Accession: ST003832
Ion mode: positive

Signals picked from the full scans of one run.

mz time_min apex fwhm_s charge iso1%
263.083 5.93 5.9e4 39 - -
93.021 5.93 5.9e4 32 - -
126.101 5.93 5.3e4 13 - -
491.152 5.93 5.0e4 9 - -
393.122 5.93 4.8e4 12 - -
128.045 5.95 2.5e5 32 - -
156.065 5.95 2.4e5 16 - -
84.044 5.95 2.0e5 44 - -
156.029 5.95 1.9e5 27 - -
615.183 5.95 1.6e5 25 - -
247.042 5.95 1.2e5 32 - -
557.150 5.95 1.0e5 24 - -
232.093 5.95 9.3e4 81 - -
189.051 5.95 8.8e4 37 - -
388.048 5.95 8.2e4 19 - -
565.162 5.95 8.1e4 16 - -
321.081 5.95 6.7e4 7 - -
169.977 5.95 6.7e4 12 - -
203.081 5.95 6.5e4 39 - -
808.582 5.95 6.4e4 13 - -
215.066 5.98 2.8e5 22 - -
558.146 5.98 2.7e5 38 - -
159.092 5.98 2.3e5 21 - -
590.173 5.98 2.3e5 22 - -
155.075 5.98 2.2e5 24 - -
194.118 5.98 2.0e5 24 - -
572.162 5.98 1.9e5 28 1 31
257.076 5.98 1.8e5 38 - -
492.100 5.98 1.7e5 41 - -
215.131 5.98 1.7e5 19 - -
118.065 5.98 1.4e5 21 - -
540.137 5.98 1.3e5 28 - -
548.148 5.98 1.2e5 30 - -
531.155 5.98 1.0e5 24 - -
170.060 5.98 1.0e5 13 - -
143.045 5.98 9.9e4 25 - -
131.082 5.98 9.8e4 56 - -
182.190 5.98 9.8e4 34 - -
138.091 5.98 9.0e4 28 - -
156.125 5.98 8.2e4 16 - -
139.050 5.98 7.6e4 46 - -
513.144 5.98 7.6e4 24 - -
285.125 5.98 6.4e4 18 - -
520.153 5.98 6.3e4 24 - -
101.115 5.98 6.2e4 15 - -
155.082 5.98 5.7e4 30 - -
493.145 5.98 5.2e4 12 - -
135.028 6.00 3.4e5 24 - -
146.060 6.00 2.8e5 19 - -
144.081 6.00 2.1e5 19 - -
166.071 6.00 2.0e5 64 - -
132.081 6.00 1.4e5 18 - -
409.076 6.00 1.3e5 18 - -
221.092 6.00 1.3e5 28 - -
198.104 6.00 1.3e5 19 - -
433.039 6.00 1.2e5 28 - -
157.079 6.00 1.1e5 24 - -
134.074 6.00 9.2e4 22 - -
542.135 6.00 8.8e4 27 - -
509.071 6.00 8.8e4 36 - -
187.108 6.00 7.7e4 40 - -
430.124 6.00 7.6e4 15 - -
312.092 6.00 7.3e4 24 - -
411.076 6.00 6.9e4 22 - -
231.124 6.00 6.7e4 89 - -
281.099 6.00 6.3e4 36 - -
600.157 6.00 5.5e4 12 - -
126.055 6.00 5.0e4 15 - -
428.084 6.02 3.1e5 19 - -
156.079 6.02 2.1e5 27 - -
489.145 6.02 2.0e5 38 - -
276.071 6.02 1.2e5 22 - -
213.087 6.02 9.4e4 35 - -
528.119 6.02 8.9e4 27 - -
497.128 6.02 6.8e4 39 - -
354.102 6.02 6.8e4 37 - -
384.077 6.05 2.6e5 12 - -
618.059 6.05 2.5e5 7 - -
366.066 6.05 2.2e5 21 - -
383.092 6.05 2.0e5 7 - -
294.081 6.05 1.9e5 18 - -
266.088 6.05 1.7e5 102 - -
626.179 6.05 1.3e5 16 - -
156.123 6.05 1.2e5 24 - -
620.165 6.05 1.0e5 25 - -
161.092 6.05 9.3e4 50 - -
657.193 6.05 8.2e4 10 - -
336.109 6.05 7.2e4 16 - -
134.031 6.05 6.7e4 19 - -
150.107 6.05 6.7e4 19 - -
164.092 6.05 6.6e4 24 - -
616.186 6.05 5.3e4 13 - -
718.572 6.05 5.2e4 12 - -
485.125 6.05 5.1e4 12 - -
181.084 6.05 5.1e4 38 - -
566.158 6.07 2.7e5 24 - -
157.072 6.07 2.6e5 27 - -
512.142 6.07 2.3e5 40 - -
560.144 6.07 1.8e5 27 - -
608.169 6.07 1.1e5 25 - -
594.153 6.07 1.0e5 22 - -
675.203 6.07 9.8e4 16 - -
559.149 6.07 9.6e4 24 - -
157.064 6.07 7.8e4 19 - -
432.055 6.07 7.8e4 64 - -
409.089 6.07 5.6e4 45 - -
137.045 6.10 4.8e5 25 - -
530.152 6.10 4.6e5 36 - -
150.052 6.10 1.4e5 16 - -
311.108 6.10 1.4e5 37 - -
72.044 6.10 1.4e5 40 - -
529.155 6.10 9.8e4 28 - -
151.055 6.10 9.4e4 25 - -
249.119 6.10 9.3e4 41 - -
310.112 6.10 8.5e4 85 - -
383.118 6.10 8.1e4 37 - -
588.140 6.10 7.8e4 21 - -
583.157 6.10 7.5e4 18 - -
130.065 6.10 6.6e4 27 - -
327.103 6.10 6.3e4 34 - -
153.058 6.10 6.1e4 22 - -
205.082 6.12 8.0e4 77 - -
99.055 6.12 6.3e4 63 - -
476.089 6.12 6.2e4 21 - -
111.059 6.12 5.2e4 15 - -
161.165 6.12 4.4e4 12 - -
156.020 6.15 1.2e5 12 - -
74.060 6.15 1.1e5 44 - -
418.140 6.15 5.7e4 9 - -
589.176 6.15 4.9e4 10 - -
138.076 6.17 4.1e5 42 - -
121.069 6.17 2.6e5 33 - -
444.043 6.17 1.6e5 12 - -
119.082 6.17 1.4e5 45 - -
150.065 6.17 1.1e5 30 - -
217.118 6.17 9.8e4 81 - -
150.053 6.17 8.0e4 7 - -
602.156 6.17 6.8e4 22 - -
514.140 6.17 6.2e4 16 - -
95.060 6.17 6.1e4 10 - -
576.157 6.17 4.4e4 9 - -
204.087 6.20 3.5e5 49 - -
128.101 6.20 1.5e5 55 - -
107.065 6.20 1.5e5 28 - -
534.133 6.20 9.9e4 28 - -
215.139 6.20 7.1e4 51 - -
235.081 6.20 6.5e4 51 - -
151.097 6.20 6.3e4 53 - -
365.081 6.20 6.2e4 10 - -
118.050 6.20 5.5e4 90 - -
498.126 6.22 2.8e5 64 - -
484.146 6.22 1.3e5 33 - -
126.101 6.22 9.9e4 22 - -
255.058 6.22 5.9e4 48 - -
339.103 6.22 4.7e4 9 - -
175.110 6.25 4.3e5 60 - -
275.073 6.25 1.2e5 24 - -
444.119 6.25 1.1e5 34 - -
586.200 6.25 5.6e4 38 - -
115.050 6.27 3.5e5 130 - -
165.087 6.27 2.5e5 6 - -
172.106 6.27 2.2e5 34 - -
293.097 6.27 9.6e4 24 - -
341.155 6.27 6.5e4 27 - -
402.087 6.27 4.5e4 9 - -
232.081 6.30 2.8e5 30 - -
141.066 6.30 1.6e5 22 - -
128.143 6.30 6.7e4 37 - -
133.080 6.30 6.6e4 16 - -
242.100 6.30 5.6e4 29 - -
244.092 6.32 8.1e4 21 - -
386.073 6.32 5.3e4 27 - -
176.092 6.32 5.0e4 30 - -
326.107 6.32 4.6e4 33 - -
159.076 6.35 2.2e5 19 - -
115.123 6.35 8.1e4 66 - -
244.079 6.35 6.7e4 50 - -
497.143 6.35 5.9e4 18 - -
202.107 6.35 4.5e4 38 - -
176.055 6.35 4.5e4 51 - -
125.071 6.37 4.2e5 136 - -
240.071 6.37 2.9e5 58 - -
408.113 6.37 2.2e5 28 - -
434.091 6.37 1.4e5 36 - -
245.095 6.37 1.1e5 28 - -
128.071 6.37 9.4e4 25 - -
205.034 6.37 8.9e4 58 - -
438.123 6.37 8.7e4 33 - -
394.097 6.37 7.3e4 64 - -
431.059 6.37 5.0e4 41 - -
257.113 6.37 4.7e4 16 - -
412.108 6.40 2.9e5 55 - -
319.065 6.40 2.1e5 45 - -
174.076 6.40 1.5e5 18 - -
587.221 6.40 8.0e4 40 - -
464.161 6.40 5.6e4 21 - -
354.139 6.40 4.6e4 33 - -
445.039 6.40 4.6e4 23 - -
313.175 6.40 4.5e4 42 - -
274.066 6.42 2.1e5 20 - -
190.035 6.42 1.4e5 54 - -
336.109 6.42 4.5e4 11 - -
177.087 6.45 1.4e5 20 - -
311.037 6.45 9.3e4 41 - -
400.243 6.45 4.8e4 29 - -
521.095 6.45 4.4e4 30 - -
245.026 6.47 4.7e5 36 1 8
90.091 6.47 1.1e5 26 - -
203.066 6.55 1.1e5 60 - -
113.107 6.55 1.0e5 23 - -
427.100 6.55 5.4e4 9 - -
267.008 6.57 1.8e5 47 - -
180.050 6.57 1.0e5 18 - -
128.034 6.57 8.8e4 24 - -
517.180 6.57 7.9e4 51 - -
146.045 6.60 4.7e5 21 - -
417.023 6.60 1.7e5 50 - -
478.155 6.60 4.9e4 26 - -
230.027 6.62 2.8e5 48 - -
236.076 6.62 2.3e5 64 - -
541.192 6.62 7.6e4 15 - -
160.097 6.62 7.3e4 29 - -
261.071 6.62 6.5e4 50 - -
134.081 6.62 6.2e4 20 - -
258.058 6.62 5.2e4 30 - -
369.042 6.62 5.2e4 38 - -
102.128 6.65 4.9e5 24 - -
148.097 6.65 7.5e4 27 - -
173.165 6.65 5.0e4 27 - -
154.072 6.67 3.6e5 33 - -
225.072 6.67 1.7e5 63 - -
347.107 6.67 1.2e5 42 - -
194.067 6.67 1.1e5 64 - -
208.045 6.67 7.2e4 57 - -
170.056 6.67 6.9e4 48 - -
427.166 6.67 6.1e4 33 - -
289.102 6.67 5.7e4 21 - -
157.170 6.67 5.7e4 44 - -
146.081 6.67 5.0e4 44 - -
201.051 6.67 4.9e4 20 - -
543.192 6.67 4.8e4 36 - -
229.043 6.67 4.8e4 41 - -
158.154 6.70 5.1e5 27 1 12
214.032 6.70 5.0e5 58 - -
203.139 6.70 4.9e5 20 1 9
209.077 6.70 4.6e5 61 1 9
195.038 6.70 1.9e5 17 - -
261.000 6.70 8.4e4 35 - -
230.006 6.70 6.5e4 41 - -
311.167 6.70 5.2e4 9 - -
245.076 6.72 4.9e4 38 - -
400.065 6.72 4.5e4 45 - -
301.077 6.75 4.2e5 20 1 11
292.113 6.75 1.1e5 21 - -
304.150 6.75 9.5e4 20 - -
410.129 6.75 5.3e4 26 - -
125.035 6.75 4.9e4 15 - -
400.053 6.77 2.7e5 62 - -
231.109 6.77 1.0e5 21 - -
190.082 6.77 6.4e4 18 - -
130.086 6.77 5.0e4 39 - -
145.061 6.77 4.6e4 38 - -
402.052 6.80 1.6e5 53 - -
471.031 6.80 5.7e4 39 - -
348.109 6.80 4.9e4 18 - -
416.027 6.80 4.9e4 38 - -
349.104 6.82 1.3e5 24 - -
162.998 6.82 6.2e4 59 - -
163.071 6.85 1.2e5 21 - -
296.148 6.85 7.6e4 12 - -
290.134 6.85 7.6e4 11 - -
406.134 6.85 7.3e4 15 - -
412.147 6.85 7.0e4 14 - -
306.099 6.85 6.2e4 23 - -
519.187 6.85 5.1e4 17 - -
393.290 6.85 4.5e4 65 - -
852.178 6.85 4.5e4 17 - -
423.031 6.87 2.3e5 48 1 16
455.057 6.87 1.8e5 39 - -
528.173 6.87 1.8e5 14 1 24
534.187 6.87 1.8e5 14 - -
234.076 6.87 1.7e5 48 - -
309.129 6.87 1.4e5 12 - -
315.142 6.87 1.3e5 12 - -
102.066 6.87 1.2e5 18 - -
466.118 6.87 6.2e4 60 - -
464.139 6.87 5.7e4 9 - -
103.039 6.87 5.6e4 53 - -
513.173 6.87 5.2e4 11 - -
533.190 6.87 5.0e4 12 - -
188.114 6.87 4.7e4 33 - -
339.151 6.87 4.5e4 11 - -
496.147 6.90 1.9e5 15 - -
367.093 6.90 1.5e5 38 - -
176.139 6.90 1.4e5 50 - -
516.176 6.90 8.5e4 12 - -
325.124 6.90 6.8e4 15 - -
331.137 6.90 5.6e4 14 - -
118.082 6.90 4.7e4 20 - -
157.134 6.90 4.5e4 21 - -
502.160 6.92 1.6e5 17 - -
123.103 6.92 4.9e4 18 - -
435.080 6.92 4.5e4 47 - -
123.097 6.95 2.1e5 17 - -
422.035 6.95 5.7e4 48 - -
527.201 6.97 2.1e5 23 1 22
288.118 6.97 1.6e5 16 - -
404.118 6.97 1.6e5 11 - -
161.165 6.97 1.5e5 27 - -
177.088 6.97 1.3e5 20 - -
255.008 6.97 9.4e4 18 - -
288.203 6.97 6.6e4 27 - -
601.334 6.97 6.1e4 21 - -
184.145 6.97 5.4e4 11 - -
245.124 7.00 1.1e5 18 - -
413.141 7.00 8.8e4 18 - -
132.095 7.00 8.6e4 17 - -
199.001 7.00 8.6e4 29 - -
526.204 7.00 7.2e4 20 - -
525.161 7.02 1.6e5 19 - -
174.998 7.02 1.1e5 33 - -
168.077 7.02 8.3e4 20 - -
236.998 7.02 6.7e4 17 - -
439.005 7.02 5.4e4 45 - -
366.050 7.02 4.9e4 10 - -
162.009 7.05 1.7e5 65 - -
146.165 7.05 1.5e5 29 - -
122.079 7.05 9.2e4 10 - -
164.007 7.05 8.4e4 47 - -
222.055 7.05 8.3e4 29 - -
198.087 7.05 6.2e4 12 - -
721.505 7.05 5.0e4 62 - -
219.097 7.07 4.4e5 12 1 10
116.103 7.07 4.2e5 10 - -
334.160 7.07 2.9e5 10 - -
331.063 7.07 1.4e5 38 - -
641.220 7.07 9.5e4 13 - -
514.158 7.07 8.1e4 39 - -
179.035 7.07 7.4e4 24 - -
340.174 7.07 5.7e4 6 - -
245.113 7.07 5.3e4 7 - -
241.079 7.07 4.6e4 7 - -
495.174 7.10 4.6e5 24 - -
508.146 7.10 4.2e5 18 1 24
327.158 7.10 4.0e5 18 1 14
270.148 7.10 2.7e5 26 1 14
116.065 7.10 2.6e5 12 - -
173.201 7.10 2.3e5 45 - -
219.019 7.10 2.1e5 18 - -
228.086 7.10 1.7e5 13 - -
158.092 7.10 1.6e5 13 - -
231.134 7.10 1.5e5 13 - -
124.024 7.10 1.3e5 33 - -
469.147 7.10 1.2e5 27 - -
166.051 7.10 1.1e5 30 - -
507.150 7.10 1.1e5 18 - -
509.189 7.10 1.1e5 15 - -
494.177 7.10 9.3e4 27 - -
116.057 7.10 9.1e4 18 - -
177.160 7.10 8.5e4 22 - -
130.123 7.10 7.9e4 9 - -
457.303 7.10 7.0e4 13 - -
473.264 7.10 6.9e4 85 - -
160.133 7.10 6.8e4 49 - -
140.002 7.10 6.6e4 30 - -
209.003 7.10 6.3e4 13 - -
309.040 7.10 5.9e4 10 - -
228.232 7.10 5.0e4 33 - -
501.063 7.12 4.0e5 12 1 21
206.077 7.12 3.6e5 29 - -
609.193 7.12 3.4e5 13 1 33
205.118 7.12 3.1e5 12 - -
226.122 7.12 2.4e5 22 - -
181.028 7.12 2.4e5 24 - -
493.133 7.12 2.4e5 13 - -
500.144 7.12 1.9e5 15 - -
71.068 7.12 1.6e5 22 - -
555.194 7.12 1.4e5 9 - -
517.037 7.12 1.4e5 12 - -
461.358 7.12 1.3e5 27 - -
532.171 7.12 1.1e5 18 - -
615.207 7.12 1.1e5 10 - -
239.087 7.12 9.3e4 9 - -
500.066 7.12 9.3e4 9 - -
208.075 7.12 7.6e4 15 - -
101.107 7.12 7.5e4 10 - -
122.049 7.12 6.5e4 19 - -
291.070 7.12 6.3e4 16 - -
174.124 7.12 6.1e4 10 - -
333.172 7.12 6.1e4 12 - -
237.148 7.12 5.5e4 10 - -
310.113 7.12 5.4e4 15 - -
573.204 7.15 3.5e5 12 1 21
478.084 7.15 3.0e5 16 - -
201.039 7.15 2.7e5 18 - -
495.055 7.15 1.5e5 15 - -
572.209 7.15 1.1e5 10 - -
477.045 7.15 1.0e5 18 - -
675.226 7.15 1.0e5 9 - -
437.121 7.15 9.9e4 16 - -
